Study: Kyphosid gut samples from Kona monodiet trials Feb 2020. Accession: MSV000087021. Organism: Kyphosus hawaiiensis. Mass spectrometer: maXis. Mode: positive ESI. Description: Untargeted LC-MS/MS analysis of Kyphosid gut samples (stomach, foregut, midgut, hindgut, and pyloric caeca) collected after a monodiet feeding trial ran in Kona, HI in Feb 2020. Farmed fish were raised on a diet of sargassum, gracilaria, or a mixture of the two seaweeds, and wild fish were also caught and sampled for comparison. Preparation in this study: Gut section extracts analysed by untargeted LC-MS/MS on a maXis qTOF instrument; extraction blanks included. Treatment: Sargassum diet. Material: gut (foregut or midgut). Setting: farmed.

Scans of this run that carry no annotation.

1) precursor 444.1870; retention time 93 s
(215.1387 6)
(203.1367 8)
(203.0996 5)
(201.1199 9)
(187.0681 5)
(183.1059 7)
(167.0842 9)
(166.0814 65)
(155.0782 5)
(149.0537 10)
(138.0496 22)
(137.0406 23)
(121.0805 7)
(120.0732 100)
(110.0632 8)
(103.0461 5)

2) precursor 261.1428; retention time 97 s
(243.1375 5)
(219.0281 5)
(198.9749 5)
(198.1287 10)
(197.1254 85)
(183.0063 4)
(170.1137 5)
(169.0468 4)
(164.9934 4)
(151.0335 4)
(143.1147 5)
(141.0458 5)
(133.0997 6)
(132.0950 53)
(129.0585 27)
(123.0355 13)
(120.0750 9)
(102.0467 28)
(95.0405 9)
(87.0913 7)
(86.0872 100)
(85.0385 10)
(84.0352 91)
(81.0238 7)

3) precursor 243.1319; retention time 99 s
(190.0121 3)
(166.0804 3)
(141.0960 5)
(132.0965 3)
(128.0473 3)
(127.0435 100)
(117.0482 4)
(110.0625 3)
(110.0157 17)
(109.0324 5)
(99.0360 5)
(88.0293 4)
(86.0863 16)
(84.0345 19)
(83.0518 2)
(81.0239 3)

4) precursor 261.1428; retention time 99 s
(243.1337 4)
(242.1485 4)
(198.1299 4)
(197.1253 36)
(169.1299 3)
(141.0535 3)
(132.0953 34)
(129.0598 23)
(123.0364 10)
(102.0470 12)
(101.0615 2)
(86.0871 56)
(85.0378 5)
(85.0193 3)
(84.0722 3)
(84.0349 100)
(83.0511 5)
(81.0242 3)

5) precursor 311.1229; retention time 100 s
(294.0928 4)
(248.0914 9)
(213.1207 7)
(202.0804 14)
(200.0693 2)
(195.1099 3)
(182.0775 9)
(167.0569 3)
(166.0550 4)
(165.0502 65)
(147.0379 36)
(137.0732 9)
(137.0526 5)
(136.0695 100)
(130.0439 11)
(123.0368 50)
(119.0422 24)
(116.0632 5)
(110.0652 3)
(95.0408 4)
(91.0457 10)
(84.0712 3)
(84.0353 36)

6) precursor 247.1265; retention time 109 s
(201.1192 21)
(187.1061 9)
(184.0963 6)
(166.0818 30)
(156.0967 30)
(155.1126 9)
(142.1046 10)
(141.0962 93)
(132.0957 51)
(124.0340 7)
(116.0633 11)
(113.0991 51)
(110.0155 51)
(104.0434 11)
(99.0004 5)
(98.0156 14)
(96.0737 11)
(88.0303 37)
(86.0874 100)
(85.0286 5)

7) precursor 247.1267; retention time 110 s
(212.0874 4)
(202.1226 4)
(201.1202 13)
(199.1036 3)
(187.1053 6)
(167.0862 3)
(166.0836 15)
(157.1030 3)
(156.0960 17)
(142.1003 5)
(141.0965 63)
(139.0875 3)
(138.0860 3)
(132.0954 38)
(124.0337 5)
(116.0628 13)
(114.1018 4)
(113.0995 54)
(110.0155 46)
(98.0154 11)
(96.0709 7)
(88.0302 45)
(87.0901 3)
(86.0870 100)
(85.0300 4)
(84.0709 4)
(80.0032 4)

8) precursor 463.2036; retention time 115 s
(330.1694 6)
(235.0910 8)
(229.1170 5)
(217.0738 15)
(202.1233 15)
(201.1196 100)
(175.0649 6)
(171.0703 5)
(156.0998 14)
(141.0959 6)
(120.0615 11)

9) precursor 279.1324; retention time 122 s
(217.0438 4)
(182.0767 3)
(147.0388 3)
(137.0703 4)
(136.0695 100)
(119.0415 23)
(116.0641 23)
(91.0444 18)

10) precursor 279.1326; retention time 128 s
(147.0380 3)
(137.0728 6)
(136.0696 100)
(119.0421 21)
(118.0594 3)
(117.0674 2)
(116.0640 29)
(91.0454 20)

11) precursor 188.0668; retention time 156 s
(170.0576 12)
(155.0564 3)
(146.0554 44)
(145.0741 3)
(144.0741 29)
(143.0669 81)
(142.0591 35)
(119.0606 5)
(118.9621 4)
(118.0582 100)
(117.0516 19)
(116.0527 13)
(115.0470 40)
(103.0453 7)
(91.0451 22)

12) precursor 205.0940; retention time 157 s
(188.0662 11)
(170.0556 18)
(160.0713 3)
(159.0868 13)
(147.0582 7)
(146.0544 88)
(145.0783 5)
(144.0747 38)
(143.0669 40)
(142.0596 21)
(133.0781 3)
(132.0749 34)
(131.0661 3)
(130.0581 15)
(119.0611 7)
(118.0578 100)
(117.0521 12)
(116.0449 2)
(115.0474 16)
(91.0460 7)
